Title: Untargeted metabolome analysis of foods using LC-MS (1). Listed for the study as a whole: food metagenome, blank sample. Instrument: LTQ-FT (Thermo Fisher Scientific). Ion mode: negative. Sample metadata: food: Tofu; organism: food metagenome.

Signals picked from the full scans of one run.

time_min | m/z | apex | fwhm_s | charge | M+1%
68.91 | 865.462 | 7.3e4 | 18 | 1 | 47
68.91 | 1065.533 | 4.7e4 | 18 | 1 | 60
68.91 | 1101.510 | 2.1e4 | 18 | 1 | 63
68.97 | 1355.636 | 5.4e4 | 14 | 1 | 66
69.01 | 613.268 | 8.3e4 | 17 | 1 | 31
69.01 | 1169.542 | 2.9e4 | 16 | 1 | 62
69.06 | 599.322 | 4.6e4 | 67 | - | -
69.10 | 1145.543 | 2.9e4 | 67 | - | -
69.23 | 492.127 | 1.8e4 | 34 | 1 | 18
69.36 | 490.130 | 1.7e4 | 36 | 1 | 19
69.41 | 1161.573 | 3.1e4 | 16 | 1 | 62
69.41 | 879.478 | 1.9e4 | 20 | 1 | 49
69.41 | 973.454 | 1.9e4 | 20 | 1 | 54
69.50 | 1073.515 | 2.1e4 | 17 | 1 | 51
69.53 | 1037.539 | 4.7e4 | 19 | 1 | 60
69.53 | 1081.529 | 1.7e4 | 21 | 1 | 71
69.53 | 1127.534 | 1.6e4 | 19 | 1 | 64
69.57 | 1135.540 | 2.5e4 | 40 | 1 | 78
69.57 | 627.249 | 1.8e4 | 18 | 1 | 39
69.60 | 690.561 | 2.9e4 | 13 | - | -
69.60 | 613.835 | 2.6e4 | 13 | - | -
69.60 | 789.211 | 2.0e4 | 16 | - | -
69.60 | 552.452 | 1.7e4 | 16 | - | -
69.64 | 1107.532 | 5.9e4 | 49 | - | -
69.68 | 1197.510 | 2.4e4 | 36 | 1 | 72
69.72 | 1213.483 | 5.4e4 | 12 | 1 | 55
69.72 | 1167.476 | 2.0e4 | 14 | 1 | 53
69.76 | 690.527 | 2.0e4 | 10 | - | -
69.76 | 613.806 | 1.9e4 | 23 | - | -
69.76 | 1108.535 | 1.6e4 | 49 | - | -
69.84 | 1089.512 | 2.3e4 | 14 | 1 | 57
69.84 | 1169.548 | 1.9e4 | 14 | 1 | 62
69.92 | 1111.542 | 5.5e4 | 13 | - | -
69.99 | 1132.552 | 3.6e4 | 64 | 1 | 21
70.02 | 424.973 | 2.7e4 | 13 | - | -
70.02 | 394.618 | 2.4e4 | 15 | - | -
70.06 | 613.826 | 5.2e4 | 10 | - | -
70.06 | 552.448 | 3.4e4 | 8 | - | -
70.06 | 424.961 | 2.4e4 | 23 | - | -
70.06 | 394.606 | 2.3e4 | 28 | - | -
70.06 | 460.374 | 2.2e4 | 12 | - | -
70.06 | 920.726 | 2.0e4 | 33 | - | -
70.06 | 482.104 | 1.8e4 | 32 | - | -
70.06 | 671.970 | 1.6e4 | 32 | - | -
70.06 | 502.224 | 1.6e4 | 17 | - | -
70.06 | 1104.860 | 1.6e4 | 24 | - | -
70.09 | 613.842 | 4.4e4 | 15 | - | -
70.09 | 677.026 | 3.4e4 | 34 | - | -
70.09 | 789.224 | 3.3e4 | 8 | - | -
70.09 | 673.227 | 2.9e4 | 32 | - | -
70.09 | 674.489 | 2.0e4 | 32 | - | -
70.09 | 483.074 | 2.0e4 | 32 | - | -
70.09 | 1104.432 | 1.9e4 | 24 | - | -
70.09 | 1125.155 | 1.6e4 | 26 | - | -
70.09 | 559.455 | 1.6e4 | 30 | - | -
70.12 | 1113.452 | 9.3e4 | 24 | 1 | 36
70.12 | 1113.603 | 9.0e4 | 30 | 1 | 61
70.12 | 222.717 | 6.5e4 | 30 | - | -
70.12 | 843.105 | 5.8e4 | 32 | - | -
70.12 | 964.836 | 5.4e4 | 32 | - | -
70.12 | 962.256 | 5.1e4 | 30 | - | -
70.12 | 614.744 | 4.7e4 | 32 | - | -
70.12 | 1112.549 | 4.7e4 | 22 | - | -
70.12 | 562.955 | 4.6e4 | 34 | - | -
70.12 | 967.429 | 4.0e4 | 32 | - | -
70.12 | 959.690 | 4.0e4 | 30 | - | -
70.12 | 517.721 | 3.9e4 | 34 | - | -
70.12 | 562.076 | 3.8e4 | 32 | - | -
70.12 | 748.650 | 3.5e4 | 32 | - | -
70.12 | 561.200 | 3.4e4 | 32 | - | -
70.12 | 1114.639 | 3.2e4 | 30 | 1 | 49
70.12 | 222.918 | 3.1e4 | 32 | - | -
70.12 | 610.572 | 2.9e4 | 32 | - | -
70.12 | 847.074 | 2.6e4 | 34 | - | -
70.12 | 563.837 | 2.5e4 | 32 | - | -
70.12 | 846.078 | 2.5e4 | 32 | - | -
70.12 | 839.173 | 2.4e4 | 30 | - | -
70.12 | 1122.816 | 2.2e4 | 26 | - | -
70.12 | 1114.696 | 2.2e4 | 30 | 1 | 57
70.12 | 1114.670 | 2.1e4 | 26 | 1 | 48
70.12 | 615.796 | 2.0e4 | 32 | - | -
70.12 | 518.467 | 1.9e4 | 32 | - | -
70.12 | 1113.240 | 1.8e4 | 26 | 2 | 74
70.12 | 560.763 | 1.6e4 | 32 | - | -
70.16 | 690.531 | 3.8e4 | 18 | - | -
70.16 | 747.096 | 3.5e4 | 32 | - | -
70.16 | 789.174 | 2.9e4 | 19 | - | -
70.16 | 966.131 | 1.7e4 | 32 | - | -
70.16 | 450.507 | 1.7e4 | 28 | - | -
70.16 | 480.495 | 1.6e4 | 30 | - | -
70.19 | 690.560 | 6.0e4 | 21 | - | -
70.19 | 613.831 | 5.8e4 | 16 | - | -
70.19 | 750.211 | 4.5e4 | 32 | - | -
70.19 | 612.651 | 4.0e4 | 32 | - | -
70.19 | 1120.628 | 3.6e4 | 30 | - | -
70.19 | 519.215 | 3.5e4 | 32 | 1 | 29
70.19 | 424.966 | 3.5e4 | 28 | - | -
70.19 | 1124.128 | 3.4e4 | 30 | - | -
70.19 | 516.977 | 3.4e4 | 30 | - | -
70.19 | 394.611 | 3.2e4 | 20 | - | -
70.19 | 1122.375 | 2.9e4 | 30 | - | -
70.19 | 675.755 | 2.7e4 | 34 | - | -
70.19 | 481.137 | 2.5e4 | 34 | - | -
70.19 | 1125.886 | 2.3e4 | 30 | - | -
70.19 | 613.696 | 2.3e4 | 32 | - | -
70.19 | 502.231 | 2.2e4 | 21 | - | -
70.19 | 1113.121 | 2.1e4 | 24 | 1 | 28
70.19 | 1343.903 | 2.1e4 | 30 | - | -
70.19 | 518.841 | 2.0e4 | 32 | - | -
70.19 | 1348.939 | 1.9e4 | 28 | - | -
70.19 | 1354.016 | 1.8e4 | 30 | - | -
70.19 | 751.778 | 1.6e4 | 32 | - | -
70.19 | 562.515 | 1.6e4 | 30 | - | -
70.23 | 1113.419 | 3.5e4 | 30 | - | -
70.23 | 613.806 | 3.5e4 | 16 | - | -
70.23 | 1127.650 | 3.2e4 | 32 | - | -
70.23 | 560.326 | 3.1e4 | 32 | - | -
70.23 | 1113.695 | 2.6e4 | 28 | 1 | 59
70.23 | 1113.135 | 2.1e4 | 24 | - | -
70.23 | 552.441 | 2.0e4 | 16 | - | -
70.23 | 483.724 | 1.9e4 | 34 | - | -
70.23 | 845.085 | 1.8e4 | 32 | - | -
70.23 | 1069.514 | 1.7e4 | 19 | - | -
70.27 | 690.547 | 5.3e4 | 16 | - | -
70.27 | 789.193 | 3.6e4 | 16 | - | -
70.27 | 552.433 | 3.5e4 | 9 | - | -
70.27 | 424.955 | 2.9e4 | 16 | - | -
70.27 | 394.603 | 2.3e4 | 28 | - | -
70.27 | 424.944 | 2.1e4 | 30 | - | -
70.27 | 460.364 | 1.9e4 | 16 | - | -
70.27 | 502.217 | 1.8e4 | 14 | - | -
70.27 | 479.854 | 1.7e4 | 32 | - | -
70.27 | 841.134 | 1.6e4 | 34 | - | -
70.31 | 765.424 | 5.5e4 | 26 | 1 | 50
70.31 | 424.951 | 1.9e4 | 30 | - | -
70.35 | 1213.478 | 5.1e4 | 9 | 1 | 56
70.38 | 789.216 | 2.5e4 | 13 | - | -
70.38 | 765.413 | 2.0e4 | 28 | - | -
70.42 | 801.422 | 2.5e4 | 16 | 1 | 41
70.45 | 983.525 | 2.4e4 | 17 | 1 | 56
70.45 | 1085.548 | 1.8e4 | 24 | - | -
70.49 | 601.194 | 2.6e4 | 15 | 1 | 34
70.49 | 835.451 | 2.6e4 | 15 | 1 | 46
70.49 | 555.188 | 1.8e4 | 15 | 1 | 30
70.56 | 1083.542 | 7.5e4 | 20 | 1 | 58
70.56 | 1029.532 | 7.1e4 | 24 | 1 | 48
70.63 | 997.506 | 2.0e4 | 14 | 1 | 53
70.67 | 923.506 | 5.8e4 | 16 | 1 | 48
70.71 | 1053.533 | 7.6e4 | 21 | 1 | 47
70.75 | 972.485 | 7.6e4 | 14 | 1 | 48
70.75 | 977.476 | 2.7e4 | 16 | 1 | 57
70.75 | 985.507 | 2.4e4 | 21 | - | -
70.75 | 1039.449 | 1.8e4 | 19 | 1 | 61
70.75 | 191.104 | 1.7e4 | 10 | - | -
70.79 | 987.521 | 3.7e4 | 64 | 1 | 54
70.83 | 1075.538 | 4.2e4 | 17 | 1 | 45
70.99 | 949.452 | 2.6e4 | 18 | 1 | 47
71.07 | 973.452 | 6.0e4 | 21 | 1 | 44
71.07 | 490.131 | 2.1e4 | 60 | - | -
71.07 | 492.128 | 1.8e4 | 60 | - | -
71.12 | 1025.500 | 2.2e4 | 16 | 1 | 62
71.25 | 1069.528 | 4.6e4 | 14 | 1 | 55
71.30 | 971.526 | 3.0e4 | 19 | 1 | 53
71.30 | 820.500 | 2.9e4 | 53 | - | -
71.39 | 837.466 | 2.3e4 | 18 | 1 | 49
71.43 | 1153.495 | 3.0e4 | 20 | 1 | 36
71.47 | 1189.524 | 1.5e4 | 20 | 1 | 69
71.51 | 1401.642 | 3.9e4 | 20 | 1 | 75
71.58 | 931.486 | 5.2e4 | 15 | 1 | 44
71.58 | 1001.500 | 2.2e4 | 19 | 1 | 58
71.62 | 829.417 | 3.8e4 | 19 | 1 | 47
71.62 | 1087.537 | 2.2e4 | 17 | - | -
71.71 | 1069.553 | 2.9e4 | 20 | - | -
71.83 | 1171.559 | 1.8e4 | 19 | 1 | 58
71.87 | 1069.531 | 2.8e4 | 9 | 1 | 59
71.87 | 1023.522 | 2.3e4 | 14 | 1 | 63
71.91 | 779.462 | 5.1e4 | 16 | 1 | 46
71.91 | 216.715 | 2.4e4 | 9 | - | -
71.91 | 825.467 | 2.0e4 | 14 | 1 | 47
71.95 | 789.203 | 1.8e4 | 14 | - | -
71.95 | 216.915 | 1.7e4 | 11 | - | -
71.98 | 1039.505 | 1.9e4 | 27 | 1 | 26
71.98 | 1084.453 | 1.7e4 | 25 | 1 | 51
71.98 | 424.954 | 1.6e4 | 11 | - | -
71.98 | 394.601 | 1.6e4 | 23 | - | -
72.02 | 1083.450 | 3.5e4 | 25 | 1 | 73
72.02 | 613.848 | 3.0e4 | 13 | - | -
72.02 | 959.691 | 2.4e4 | 25 | - | -
72.02 | 1083.416 | 1.7e4 | 27 | 1 | 78
72.06 | 964.836 | 3.6e4 | 27 | - | -
72.06 | 962.256 | 3.4e4 | 27 | - | -
72.06 | 562.955 | 3.1e4 | 27 | - | -
72.06 | 967.429 | 3.0e4 | 25 | - | -
72.06 | 517.721 | 2.8e4 | 27 | - | -
72.06 | 789.221 | 2.6e4 | 20 | - | -
72.06 | 519.215 | 2.5e4 | 27 | 1 | 37
72.06 | 677.026 | 2.3e4 | 27 | - | -
72.06 | 552.440 | 2.2e4 | 20 | - | -
72.06 | 1167.496 | 2.1e4 | 39 | - | -
72.06 | 1038.480 | 2.0e4 | 27 | - | -
72.06 | 424.957 | 1.7e4 | 25 | - | -
72.06 | 1084.634 | 1.7e4 | 25 | 1 | 56
72.06 | 1127.650 | 1.6e4 | 29 | - | -
72.06 | 920.720 | 1.6e4 | 23 | - | -
72.09 | 216.715 | 4.2e4 | 27 | - | -
72.09 | 843.105 | 4.1e4 | 27 | - | -
72.09 | 1084.586 | 3.9e4 | 25 | 1 | 31
72.09 | 690.546 | 3.5e4 | 25 | - | -
72.09 | 614.744 | 3.3e4 | 27 | - | -
72.09 | 613.823 | 3.3e4 | 13 | - | -
72.09 | 612.651 | 3.0e4 | 27 | - | -
72.09 | 789.192 | 2.5e4 | 25 | - | -
72.09 | 747.096 | 2.5e4 | 27 | - | -
72.09 | 562.076 | 2.5e4 | 27 | - | -
72.09 | 561.200 | 2.4e4 | 27 | - | -
72.09 | 560.326 | 2.3e4 | 27 | - | -
72.09 | 516.978 | 2.2e4 | 27 | - | -
72.09 | 1082.537 | 2.1e4 | 23 | - | -
72.09 | 675.755 | 2.0e4 | 27 | - | -
72.09 | 610.573 | 2.0e4 | 25 | - | -
72.09 | 216.915 | 2.0e4 | 16 | - | -
72.09 | 481.137 | 1.9e4 | 27 | - | -
72.09 | 847.073 | 1.9e4 | 27 | - | -
72.09 | 1381.055 | 1.9e4 | 27 | - | -
72.09 | 394.604 | 1.9e4 | 16 | - | -
72.09 | 1124.128 | 1.9e4 | 29 | - | -
72.09 | 839.174 | 1.6e4 | 25 | - | -
72.09 | 846.077 | 1.6e4 | 27 | - | -
72.13 | 690.565 | 3.4e4 | 31 | - | -
72.13 | 750.210 | 3.3e4 | 27 | - | -
72.13 | 613.840 | 3.2e4 | 18 | - | -
72.13 | 1183.468 | 2.6e4 | 25 | 1 | 85
72.13 | 748.650 | 2.4e4 | 27 | - | -
72.13 | 673.227 | 2.2e4 | 25 | - | -
72.13 | 552.457 | 2.1e4 | 25 | - | -
72.13 | 1120.629 | 2.1e4 | 29 | - | -
72.13 | 424.968 | 1.9e4 | 24 | - | -
72.13 | 563.837 | 1.8e4 | 27 | - | -
72.17 | 613.833 | 3.5e4 | 20 | - | -
72.17 | 552.449 | 2.4e4 | 27 | - | -
72.17 | 394.609 | 2.0e4 | 16 | - | -
72.17 | 424.962 | 1.8e4 | 23 | - | -
72.32 | 1073.471 | 1.7e4 | 41 | 1 | 74
72.40 | 1081.530 | 1.8e4 | 62 | - | -
72.44 | 1087.530 | 4.7e4 | 13 | 1 | 58
72.44 | 1023.522 | 4.2e4 | 15 | 1 | 51
72.48 | 1109.557 | 2.4e4 | 31 | 1 | 55
72.53 | 490.130 | 2.2e4 | 34 | - | -
72.57 | 492.127 | 2.4e4 | 34 | 1 | 15
72.67 | 251.071 | 1.8e4 | 11 | - | -
72.76 | 252.075 | 2.4e4 | 8 | - | -
72.96 | 1031.507 | 6.8e4 | 19 | 1 | 62
72.96 | 985.502 | 3.9e4 | 19 | 1 | 57
73.01 | 1237.581 | 4.1e4 | 17 | 1 | 67
73.04 | 628.014 | 9.6e4 | 33 | 1 | 35
73.04 | 844.116 | 8.0e4 | 25 | 1 | 57
73.04 | 251.068 | 2.8e4 | 21 | - | -
73.04 | 287.048 | 2.7e4 | 28 | 1 | 18
73.04 | 690.526 | 1.7e4 | 24 | - | -
73.08 | 503.150 | 9.4e4 | 21 | 1 | 29
73.08 | 811.396 | 8.9e4 | 19 | 1 | 38
73.08 | 690.550 | 2.0e4 | 22 | - | -
73.08 | 613.825 | 1.9e4 | 15 | - | -
73.08 | 614.743 | 1.8e4 | 28 | - | -
73.12 | 1060.218 | 9.4e4 | 16 | 1 | 76
73.12 | 854.145 | 4.0e4 | 16 | 1 | 47
73.12 | 251.074 | 2.3e4 | 23 | - | -
73.12 | 843.105 | 2.2e4 | 28 | - | -
73.12 | 964.835 | 1.8e4 | 30 | - | -
73.12 | 562.955 | 1.8e4 | 30 | - | -
73.12 | 631.015 | 1.8e4 | 33 | - | -
73.12 | 962.256 | 1.7e4 | 30 | - | -
73.12 | 750.210 | 1.6e4 | 28 | - | -
73.12 | 967.428 | 1.6e4 | 30 | - | -
73.12 | 1007.485 | 1.6e4 | 18 | 1 | 54
73.16 | 690.541 | 2.2e4 | 14 | - | -
73.16 | 613.816 | 2.1e4 | 16 | - | -
73.16 | 789.187 | 1.6e4 | 7 | - | -
73.38 | 809.432 | 4.7e4 | 17 | 1 | 39
73.65 | 949.451 | 5.3e4 | 18 | 1 | 43
73.65 | 490.130 | 2.7e4 | 30 | 1 | 17
73.69 | 987.520 | 1.6e4 | 159 | 1 | 60
73.73 | 973.503 | 2.0e4 | 18 | 1 | 49
73.85 | 989.477 | 3.5e4 | 31 | 1 | 53
73.85 | 690.566 | 1.6e4 | 26 | - | -
73.89 | 1067.421 | 1.0e5 | 10 | 1 | 55
73.89 | 921.453 | 8.4e4 | 23 | 1 | 68
73.89 | 1021.415 | 2.1e4 | 10 | 1 | 28
73.89 | 1046.355 | 1.6e4 | 17 | 1 | 84
73.93 | 690.554 | 1.9e4 | 26 | - | -
73.93 | 964.836 | 1.9e4 | 26 | - | -
73.93 | 962.256 | 1.9e4 | 26 | - | -
73.93 | 843.105 | 1.8e4 | 28 | - | -
73.93 | 613.829 | 1.8e4 | 28 | - | -
73.93 | 562.955 | 1.6e4 | 28 | - | -
73.93 | 614.744 | 1.6e4 | 26 | - | -
73.98 | 984.485 | 7.2e4 | 21 | 1 | 51
73.98 | 1173.571 | 6.0e4 | 28 | 1 | 76
73.98 | 967.456 | 3.6e4 | 19 | 1 | 60
73.98 | 184.302 | 1.7e4 | 17 | - | -
73.98 | 750.211 | 1.6e4 | 26 | - | -
74.06 | 967.438 | 1.6e4 | 31 | 1 | 47
74.09 | 1051.448 | 2.1e4 | 31 | 1 | 57
74.12 | 1233.723 | 1.9e4 | 19 | 1 | 75
74.16 | 1005.487 | 2.4e4 | 19 | 1 | 66
74.20 | 311.223 | 3.4e4 | 19 | 1 | 20
74.24 | 1037.535 | 6.7e4 | 21 | 1 | 46
74.24 | 811.399 | 1.6e4 | 17 | 1 | 34
74.29 | 1073.512 | 2.5e4 | 23 | 1 | 50
74.38 | 1109.555 | 2.8e4 | 22 | 1 | 57
74.43 | 251.072 | 3.4e4 | 35 | - | -
74.65 | 1032.504 | 2.5e4 | 23 | 1 | 50
74.69 | 1115.439 | 2.7e4 | 10 | 1 | 51
74.86 | 1123.534 | 2.2e4 | 19 | 1 | 58
75.05 | 761.506 | 6.2e4 | 33 | 1 | 39
75.15 | 633.401 | 9.4e4 | 19 | 1 | 35
75.23 | 251.072 | 2.6e4 | 61 | - | -
75.41 | 937.449 | 1.7e4 | 17 | 1 | 46
75.45 | 954.473 | 2.5e4 | 28 | 1 | 46
75.45 | 959.465 | 1.8e4 | 30 | 1 | 51
75.45 | 1021.436 | 1.7e4 | 25 | 1 | 58
76.09 | 725.389 | 1.9e4 | 154 | - | -
76.19 | 1057.515 | 5.0e4 | 17 | 1 | 54
76.42 | 679.407 | 7.7e4 | 20 | 1 | 41
76.42 | 1267.815 | 4.8e4 | 17 | 1 | 74
76.42 | 669.379 | 3.3e4 | 20 | 1 | 35
76.85 | 1029.528 | 6.8e4 | 21 | 1 | 51
76.95 | 804.504 | 5.2e4 | 53 | 1 | 43
77.00 | 905.492 | 5.0e4 | 21 | 1 | 51
77.34 | 975.472 | 1.0e5 | 23 | 1 | 54
77.34 | 723.382 | 2.2e4 | 17 | 1 | 39
77.98 | 313.238 | 9.1e4 | 21 | 1 | 15
78.28 | 802.488 | 2.3e4 | 36 | 1 | 42
78.38 | 749.449 | 2.4e4 | 21 | 1 | 41
78.48 | 883.519 | 5.1e4 | 164 | 1 | 43
78.53 | 869.454 | 2.0e4 | 18 | 1 | 43
78.77 | 313.238 | 8.2e4 | 20 | 1 | 16
78.82 | 311.223 | 7.9e4 | 23 | 1 | 14
79.15 | 649.344 | 9.7e4 | 18 | 1 | 31
79.15 | 802.488 | 3.6e4 | 43 | 1 | 45
79.20 | 476.278 | 9.3e4 | 24 | 1 | 22
79.45 | 631.385 | 8.0e4 | 20 | 1 | 33
79.79 | 311.223 | 5.3e4 | 12 | - | -
80.27 | 380.977 | 1.7e4 | 32 | 1 | 7
80.37 | 595.289 | 1.6e4 | 38 | 1 | 26
80.52 | 793.438 | 5.9e4 | 21 | 1 | 44
80.67 | 953.565 | 4.6e4 | 17 | 1 | 42
80.90 | 653.376 | 4.1e4 | 20 | 1 | 28
80.90 | 689.353 | 2.4e4 | 20 | 1 | 27
81.44 | 649.344 | 6.9e4 | 21 | 1 | 30
81.44 | 603.339 | 5.5e4 | 21 | 1 | 29
81.44 | 639.316 | 2.1e4 | 15 | 1 | 28
81.49 | 892.556 | 5.8e4 | 119 | 1 | 44
82.17 | 805.438 | 7.0e4 | 20 | 1 | 45
82.21 | 795.409 | 2.0e4 | 23 | 1 | 46
82.36 | 649.344 | 4.9e4 | 27 | 1 | 28
82.46 | 603.339 | 3.2e4 | 30 | 1 | 29
83.07 | 725.397 | 2.1e4 | 27 | 1 | 38
83.22 | 315.254 | 4.5e4 | 21 | 1 | 16
83.48 | 452.278 | 7.5e4 | 25 | 1 | 20
83.58 | 293.212 | 2.4e4 | 18 | 1 | 17
83.63 | 802.488 | 2.5e4 | 24 | 1 | 38
83.63 | 593.274 | 2.1e4 | 46 | 1 | 24
83.78 | 490.130 | 4.3e4 | 15 | 1 | 14
83.78 | 784.449 | 1.8e4 | 15 | 1 | 44
83.88 | 939.497 | 3.2e4 | 34 | 1 | 47
84.44 | 784.449 | 1.9e4 | 36 | - | -
84.59 | 490.130 | 3.8e4 | 42 | - | -
85.19 | 625.344 | 5.3e4 | 21 | 1 | 27
85.19 | 579.339 | 5.1e4 | 21 | 1 | 27
85.19 | 890.541 | 3.3e4 | 113 | 1 | 43
85.19 | 615.316 | 2.5e4 | 21 | 1 | 27
85.54 | 905.564 | 5.6e4 | 20 | 1 | 41
86.02 | 564.331 | 3.5e4 | 45 | - | -
86.07 | 490.130 | 3.9e4 | 32 | 1 | 15
86.07 | 784.449 | 2.6e4 | 24 | 1 | 38
86.22 | 478.294 | 2.4e4 | 24 | 1 | 20
86.57 | 625.344 | 6.3e4 | 22 | 1 | 29
86.57 | 579.339 | 5.9e4 | 22 | 1 | 29
86.57 | 615.316 | 3.0e4 | 22 | 1 | 21
86.78 | 979.493 | 3.2e4 | 19 | 1 | 56
86.88 | 295.228 | 3.4e4 | 9 | - | -
87.40 | 430.974 | 2.6e4 | 58 | 1 | 9
87.75 | 1073.738 | 1.8e4 | 67 | 1 | 63
88.00 | 1013.535 | 2.3e4 | 23 | 1 | 51
88.09 | 550.142 | 1.7e4 | 49 | - | -
88.38 | 490.130 | 6.3e4 | 46 | 1 | 15
88.38 | 784.449 | 4.1e4 | 46 | 1 | 41
88.38 | 494.124 | 1.8e4 | 46 | - | -
88.62 | 554.303 | 2.4e4 | 49 | - | -
88.82 | 504.310 | 2.3e4 | 49 | 1 | 22
89.08 | 743.496 | 7.4e4 | 70 | 1 | 44
89.08 | 733.467 | 4.1e4 | 34 | 1 | 41
89.67 | 971.479 | 5.9e4 | 19 | 1 | 53
89.67 | 1153.620 | 1.8e4 | 23 | 1 | 60
90.09 | 408.276 | 1.9e4 | 19 | 1 | 20
90.77 | 727.413 | 2.4e4 | 22 | 1 | 37
91.20 | 786.493 | 3.4e4 | 45 | 1 | 44
91.57 | 784.450 | 3.2e4 | 19 | 1 | 41
91.62 | 490.130 | 4.2e4 | 16 | 1 | 13
